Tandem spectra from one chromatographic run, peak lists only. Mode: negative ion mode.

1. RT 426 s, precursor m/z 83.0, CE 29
82.9;100

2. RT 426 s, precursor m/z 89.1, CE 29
74.9;1 88.7;100

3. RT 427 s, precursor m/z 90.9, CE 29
89.8;8 90.7;100

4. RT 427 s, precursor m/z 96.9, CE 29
52.7;4 96.7;100

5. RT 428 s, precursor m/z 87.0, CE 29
85.8;10 86.7;100

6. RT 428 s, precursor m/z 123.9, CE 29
61.6;100 79.5;82 104.9;13 105.8;2 123.9;39

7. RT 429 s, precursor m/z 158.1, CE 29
96.9;1 111.9;2 112.9;4 128.8;2 138.9;2 158.0;100

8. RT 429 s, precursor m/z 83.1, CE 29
82.7;100

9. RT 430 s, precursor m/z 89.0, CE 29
87.8;10 88.7;100

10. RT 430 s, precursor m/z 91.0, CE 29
59.9;1 90.7;100

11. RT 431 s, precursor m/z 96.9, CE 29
52.7;3 97.0;100

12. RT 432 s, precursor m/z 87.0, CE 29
85.9;11 86.8;100

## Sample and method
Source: Nicotiana tabacum
Material: leaf
Method: LC-MS negative ion mode, Thermo LTQ
Strain: White Burley
Title: M-CMV infected Nicotiana tabacum
